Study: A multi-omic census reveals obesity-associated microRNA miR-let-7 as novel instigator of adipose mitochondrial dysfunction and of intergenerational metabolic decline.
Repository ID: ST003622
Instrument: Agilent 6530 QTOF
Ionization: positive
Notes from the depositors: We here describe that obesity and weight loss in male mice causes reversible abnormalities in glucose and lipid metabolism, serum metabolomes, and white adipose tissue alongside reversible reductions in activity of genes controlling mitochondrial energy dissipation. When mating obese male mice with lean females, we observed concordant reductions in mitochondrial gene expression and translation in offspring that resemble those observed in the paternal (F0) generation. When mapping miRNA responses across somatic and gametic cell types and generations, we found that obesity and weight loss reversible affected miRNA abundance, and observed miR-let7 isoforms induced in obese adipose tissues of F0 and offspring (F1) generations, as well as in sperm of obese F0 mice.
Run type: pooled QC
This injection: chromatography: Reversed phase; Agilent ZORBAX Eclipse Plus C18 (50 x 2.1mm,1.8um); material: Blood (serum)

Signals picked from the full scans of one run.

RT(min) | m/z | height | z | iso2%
6.62 | 135.115 | 9.3e2 | - | -
6.62 | 443.299 | 7.2e2 | - | -
6.62 | 153.129 | 6.8e2 | - | -
6.63 | 860.606 | 1.2e3 | - | -
6.63 | 205.145 | 7.3e2 | - | -
6.63 | 60.045 | 4.2e3 | - | -
6.63 | 312.360 | 1.1e3 | - | -
6.65 | 118.087 | 9.5e2 | - | -
6.66 | 121.170 | 9.3e2 | - | -
6.66 | 136.050 | 7.3e2 | - | -
6.67 | 219.138 | 1.1e3 | - | -
6.67 | 293.173 | 1.1e3 | - | -
6.67 | 393.242 | 9.1e2 | - | -
6.67 | 319.218 | 8.3e2 | - | -
6.67 | 434.335 | 7.2e2 | - | -
6.67 | 145.078 | 1.5e3 | - | -
6.68 | 487.181 | 9.3e2 | - | -
6.68 | 281.246 | 7.0e2 | - | -
6.68 | 508.267 | 6.9e2 | - | -
6.68 | 544.338 | 1.9e3 | - | -
6.68 | 253.215 | 8.6e2 | - | -
6.69 | 542.324 | 1.9e3 | - | -
6.69 | 468.420 | 1.3e3 | - | -
6.69 | 351.214 | 1.0e3 | - | -
6.69 | 943.995 | 1.1e3 | - | -
6.69 | 458.277 | 1.1e3 | - | -
6.69 | 381.257 | 1.0e3 | - | -
6.69 | 105.111 | 9.6e2 | - | -
6.69 | 135.117 | 8.7e2 | - | -
6.70 | 568.341 | 3.5e3 | 1 | -
6.70 | 590.321 | 1.2e3 | - | -
6.70 | 502.294 | 1.2e3 | - | -
6.70 | 285.202 | 1.0e3 | - | -
6.70 | 406.207 | 8.6e2 | - | -
6.70 | 184.984 | 7.5e2 | - | -
6.71 | 353.211 | 4.2e3 | - | -
6.71 | 191.179 | 3.7e3 | 1 | -
6.71 | 297.242 | 1.9e3 | - | -
6.71 | 228.266 | 1.6e3 | - | -
6.71 | 121.140 | 1.6e3 | - | -
6.71 | 503.164 | 1.0e3 | - | -
6.71 | 178.120 | 6.7e2 | - | -
6.71 | 114.066 | 1.4e3 | - | -
6.71 | 135.115 | 1.1e3 | - | -
6.71 | 205.149 | 7.3e2 | - | -
6.72 | 478.296 | 1.1e3 | - | -
6.72 | 253.218 | 1.0e3 | - | -
6.72 | 943.987 | 8.8e2 | - | -
6.73 | 170.096 | 1.9e3 | - | -
6.73 | 376.304 | 1.6e3 | - | -
6.73 | 482.319 | 9.0e2 | - | -
6.73 | 502.170 | 8.7e2 | - | -
6.73 | 381.262 | 2.3e3 | 1 | -
6.73 | 443.305 | 9.1e2 | - | -
6.74 | 1034.750 | 1.3e3 | 1 | -
6.74 | 395.254 | 1.2e3 | - | -
6.74 | 100.156 | 1.4e3 | - | -
6.74 | 145.112 | 9.4e2 | - | -
6.74 | 321.239 | 7.6e2 | - | -
6.74 | 182.189 | 6.8e2 | - | -
6.75 | 331.193 | 1.0e3 | - | -
6.75 | 147.078 | 9.8e2 | - | -
6.75 | 586.411 | 7.7e2 | - | -
6.75 | 455.308 | 7.5e2 | - | -
6.76 | 566.321 | 4.1e3 | 1 | -
6.76 | 323.163 | 2.7e3 | - | -
6.76 | 285.207 | 2.0e3 | - | -
6.76 | 434.330 | 8.5e2 | - | -
6.76 | 399.357 | 1.6e3 | - | -
6.76 | 746.436 | 7.5e2 | 1 | -
6.76 | 353.238 | 7.3e2 | - | -
6.76 | 103.130 | 6.8e2 | - | -
6.77 | 411.245 | 8.9e2 | - | -
6.78 | 217.102 | 8.4e2 | - | -
6.78 | 610.311 | 1.9e3 | 1 | -
6.78 | 281.248 | 1.1e3 | - | -
6.78 | 360.338 | 6.8e2 | - | -
6.79 | 358.262 | 1.2e3 | - | -
6.79 | 351.209 | 7.0e2 | - | -
6.79 | 338.235 | 6.8e2 | - | -
6.79 | 363.214 | 2.8e3 | 1 | -
6.79 | 558.298 | 1.1e3 | - | -
6.79 | 355.265 | 8.4e2 | - | -
6.79 | 178.121 | 7.3e2 | - | -
6.80 | 382.439 | 2.2e3 | 1 | -
6.80 | 275.165 | 1.5e3 | - | -
6.80 | 140.068 | 8.8e2 | - | -
6.80 | 458.273 | 8.6e2 | - | -
6.81 | 386.400 | 9.6e2 | - | -
6.81 | 136.051 | 7.2e2 | - | -
6.82 | 100.185 | 8.1e2 | - | -
6.82 | 65.017 | 7.3e2 | - | -
6.82 | 209.155 | 2.4e3 | - | -
6.82 | 293.169 | 1.3e3 | - | -
6.82 | 501.168 | 1.2e3 | - | -
6.82 | 342.373 | 9.6e2 | - | -
6.83 | 943.984 | 9.4e2 | - | -
6.83 | 393.246 | 1.1e3 | - | -
6.83 | 274.181 | 1.0e3 | - | -
6.83 | 337.230 | 8.6e2 | - | -
6.84 | 443.305 | 1.1e3 | - | -
6.84 | 297.241 | 1.0e3 | - | -
6.84 | 352.338 | 1.9e3 | - | -
6.85 | 228.269 | 2.3e3 | 1 | -
6.85 | 417.294 | 8.6e2 | - | -
6.87 | 217.104 | 1.3e3 | - | -
6.87 | 455.308 | 1.0e3 | - | -
6.87 | 173.082 | 7.6e2 | - | -
6.88 | 406.201 | 1.1e3 | - | -
6.89 | 480.236 | 1.6e3 | - | -
6.89 | 287.157 | 1.2e3 | - | -
6.89 | 226.953 | 1.0e3 | - | -
6.89 | 922.542 | 8.7e2 | 1 | -
6.90 | 200.202 | 3.9e3 | 1 | -
6.90 | 804.484 | 9.9e2 | - | -
6.90 | 243.137 | 9.0e2 | - | -
6.90 | 922.552 | 8.4e2 | 1 | -
6.90 | 121.168 | 8.2e2 | - | -
6.90 | 354.284 | 2.1e3 | - | -
6.90 | 340.365 | 1.1e3 | - | -
6.91 | 293.173 | 1.8e3 | - | -
6.91 | 434.333 | 1.3e3 | 1 | -
6.91 | 335.217 | 8.0e2 | - | -
6.91 | 400.416 | 7.2e2 | - | -
6.92 | 319.224 | 1.5e3 | - | -
6.92 | 422.325 | 8.0e2 | - | -
6.92 | 327.081 | 2.7e3 | - | -
6.92 | 315.196 | 1.1e3 | - | -
6.92 | 943.995 | 1.1e3 | - | -
6.92 | 178.126 | 9.0e2 | - | -
6.92 | 321.223 | 8.3e2 | - | -
6.92 | 353.340 | 8.2e2 | - | -
6.93 | 145.115 | 9.9e2 | - | -
6.93 | 486.197 | 7.2e2 | - | -
6.93 | 393.246 | 1.8e3 | - | -
6.94 | 100.156 | 1.5e3 | - | -
6.94 | 443.298 | 1.3e3 | - | -
6.94 | 455.311 | 9.9e2 | - | -
6.95 | 217.104 | 1.2e3 | - | -
6.95 | 228.267 | 2.5e3 | - | -
6.95 | 145.077 | 1.7e3 | - | -
6.95 | 406.208 | 1.1e3 | - | -
6.95 | 297.245 | 9.4e2 | - | -
6.95 | 426.322 | 8.2e2 | - | -
6.95 | 327.197 | 7.9e2 | - | -
6.96 | 454.294 | 1.4e3 | - | -
6.96 | 90.507 | 1.1e3 | - | -
6.96 | 64.081 | 9.4e2 | - | -
6.96 | 476.278 | 8.5e2 | - | -
6.96 | 104.191 | 6.7e2 | - | -
6.97 | 480.236 | 1.3e3 | - | -
6.97 | 447.340 | 9.8e2 | - | -
6.97 | 455.307 | 9.6e2 | - | -
6.97 | 118.082 | 8.6e2 | - | -
6.97 | 391.279 | 6.8e2 | - | -
6.97 | 116.106 | 6.8e2 | - | -
6.98 | 518.322 | 2.9e3 | - | -
6.98 | 452.517 | 2.8e3 | 1 | -
6.99 | 124.087 | 1.0e3 | - | -
6.99 | 135.002 | 7.5e2 | - | -
6.99 | 493.148 | 3.7e3 | - | -
6.99 | 555.320 | 2.2e3 | - | -
6.99 | 59.061 | 1.9e3 | - | -
6.99 | 707.459 | 9.7e2 | - | -
6.99 | 80.974 | 6.9e2 | - | -
7.00 | 325.225 | 2.6e3 | - | -
7.00 | 366.243 | 1.9e3 | - | -
7.00 | 100.986 | 8.0e2 | - | -
7.00 | 342.372 | 1.3e3 | - | -
7.00 | 546.354 | 1.2e3 | - | -
7.00 | 420.546 | 8.4e2 | - | -
7.00 | 105.108 | 7.3e2 | - | -
7.02 | 121.139 | 1.3e3 | - | -
7.02 | 118.086 | 7.5e2 | - | -
7.03 | 228.267 | 2.6e3 | - | -
7.03 | 238.182 | 1.3e3 | - | -
7.03 | 414.430 | 1.1e3 | - | -
7.03 | 147.985 | 8.0e2 | - | -
7.03 | 1020.769 | 7.2e2 | 1 | -
7.04 | 862.527 | 1.2e3 | 1 | 39
7.04 | 980.590 | 8.0e2 | - | -
7.04 | 229.272 | 7.0e2 | - | -
7.04 | 178.120 | 6.8e2 | - | -
7.05 | 257.304 | 7.1e2 | - | -
7.05 | 417.299 | 1.2e3 | - | -
7.05 | 195.122 | 8.8e2 | - | -
7.05 | 501.171 | 8.1e2 | - | -
7.05 | 186.981 | 7.8e2 | - | -
7.05 | 867.491 | 7.0e2 | - | -
7.05 | 273.163 | 6.9e2 | - | -
7.06 | 458.280 | 1.3e3 | - | -
7.06 | 867.479 | 7.3e2 | - | -
7.06 | 90.509 | 7.1e2 | - | -
7.07 | 422.329 | 1.1e3 | - | -
7.07 | 182.190 | 9.7e2 | - | -
7.07 | 145.112 | 9.5e2 | - | -
7.07 | 276.167 | 8.5e2 | - | -
7.08 | 396.332 | 1.2e3 | - | -
7.08 | 217.107 | 9.9e2 | - | -
7.08 | 337.229 | 8.7e2 | - | -
